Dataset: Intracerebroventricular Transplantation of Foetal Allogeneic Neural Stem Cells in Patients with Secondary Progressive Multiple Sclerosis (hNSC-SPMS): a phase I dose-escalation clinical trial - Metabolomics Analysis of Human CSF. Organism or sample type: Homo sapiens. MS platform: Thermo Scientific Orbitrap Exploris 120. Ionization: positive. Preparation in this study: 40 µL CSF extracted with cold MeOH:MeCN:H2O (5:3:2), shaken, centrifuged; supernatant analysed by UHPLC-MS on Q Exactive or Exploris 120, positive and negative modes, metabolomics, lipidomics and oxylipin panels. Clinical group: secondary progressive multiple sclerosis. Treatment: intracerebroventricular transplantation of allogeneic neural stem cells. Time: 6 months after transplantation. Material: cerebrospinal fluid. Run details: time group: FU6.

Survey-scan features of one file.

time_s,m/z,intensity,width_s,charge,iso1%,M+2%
2,181.1222,4.8e4,2,-,-,-
2,257.2669,4.4e4,3,-,-,-
2,89.0084,4.4e5,13,-,-,-
2,170.9851,6.4e4,9,-,-,-
2,127.9722,4.4e4,7,-,-,-
2,306.8946,6.5e4,6,-,-,-
2,67.9958,5.5e4,7,-,-,-
3,94.0121,5.8e4,2,-,-,-
3,303.9041,5.4e4,4,-,-,-
3,169.1223,5.1e4,2,-,-,-
3,219.2108,4.5e4,4,-,-,-
3,90.0072,5.2e5,11,-,-,-
3,167.9985,3.0e5,8,-,-,-
3,328.9155,2.4e5,6,-,-,-
3,285.8936,1.7e5,5,-,-,-
3,264.8728,1.6e5,3,-,-,-
3,246.8624,7.8e4,5,-,-,-
3,286.8920,7.6e4,6,-,-,-
3,295.2268,6.7e4,24,-,-,-
3,78.5000,6.1e4,2,-,-,-
3,196.9936,5.6e4,5,-,-,-
3,114.0216,5.4e4,5,-,-,-
3,69.9938,4.6e4,3,-,-,-
3,116.5243,1.4e5,5,-,-,-
3,113.0294,1.0e5,2,-,-,-
3,181.9958,9.3e4,4,-,-,-
3,100.9320,7.0e4,9,-,-,-
3,163.9838,6.2e4,4,-,-,-
3,104.0708,6.1e4,15,-,-,-
3,318.7924,5.7e4,5,-,-,-
3,173.9960,5.7e4,7,-,-,-
3,224.4651,5.4e4,2,-,-,-
3,157.9738,2.5e5,8,-,-,-
3,138.4800,1.5e5,5,-,-,-
3,296.0379,1.0e5,6,-,-,-
3,173.9776,5.4e4,4,-,-,-
3,333.2909,5.2e4,4,-,-,-
3,129.0184,4.5e4,4,-,-,-
3,243.1591,4.4e4,19,-,-,-
3,103.9557,4.4e4,6,-,-,-
4,115.9642,3.7e5,3,-,-,-
4,305.8995,3.7e5,7,-,-,-
4,79.4979,5.8e4,5,-,-,-
4,89.0024,5.5e4,9,-,-,-
4,186.0761,5.4e4,32,-,-,-
4,226.9545,5.3e4,2,-,-,-
4,289.8891,4.8e4,5,-,-,-
4,168.9986,4.6e4,5,-,-,-
4,143.9590,2.2e5,6,-,-,-
4,155.9907,8.5e4,4,-,-,-
4,79.9968,6.4e4,8,-,-,-
4,221.9939,5.3e4,2,-,-,-
4,118.9425,4.7e4,4,-,-,-
4,183.0215,4.6e4,2,-,-,-
4,72.9372,5.1e4,7,-,-,-
4,143.9628,4.8e4,8,-,-,-
4,611.1689,4.3e4,2,-,-,-
5,161.9696,2.0e5,15,-,-,-
5,179.4933,8.9e4,2,-,-,-
5,191.0013,7.2e4,6,-,-,-
5,282.8835,5.4e4,3,-,-,-
5,115.9642,4.1e5,3,-,-,-
5,101.0600,5.9e4,3,-,-,-
5,87.5058,1.2e5,5,-,-,-
5,288.8924,6.6e4,5,-,-,-
5,211.9406,5.0e4,9,-,-,-
5,119.5230,5.0e4,4,-,-,-
5,118.0295,5.6e4,5,-,-,-
5,153.0910,4.4e4,15,-,-,-
6,467.8015,5.1e4,14,-,-,-
6,318.9077,4.7e4,4,-,-,-
6,485.8121,4.5e4,10,-,-,-
6,98.0162,1.3e5,5,-,-,-
6,365.1936,6.3e4,7,-,-,-
6,224.9918,5.0e4,9,-,-,-
6,148.9533,4.7e4,6,-,-,-
7,87.5057,6.7e4,4,-,-,-
7,356.0697,5.2e4,9,-,-,-
7,225.2213,4.5e4,15,-,-,-
7,165.9829,1.0e5,10,-,-,-
7,120.0268,5.7e4,3,-,-,-
7,78.5002,5.5e4,2,-,-,-
8,156.9906,1.7e5,28,-,-,-
8,69.9937,6.3e4,2,-,-,-
8,143.9590,1.9e5,4,-,-,-
8,101.0117,1.3e5,5,-,-,-
8,119.0295,1.4e5,2,-,-,-
8,112.5198,9.4e4,5,-,-,-
8,281.0514,5.2e4,32,-,-,-
9,78.5000,6.3e4,3,-,-,-
9,169.1223,4.9e4,30,-,-,-
9,181.9958,5.0e4,4,-,-,-
9,257.2668,4.6e4,12,-,-,-
9,128.0194,4.9e4,10,-,-,-
9,333.2909,4.4e4,15,-,-,-
10,111.0442,4.6e4,28,-,-,-
10,152.9508,4.6e4,4,-,-,-
10,153.1274,4.9e4,26,-,-,-
10,120.0269,6.9e4,9,-,-,-
10,67.9959,5.1e4,6,-,-,-
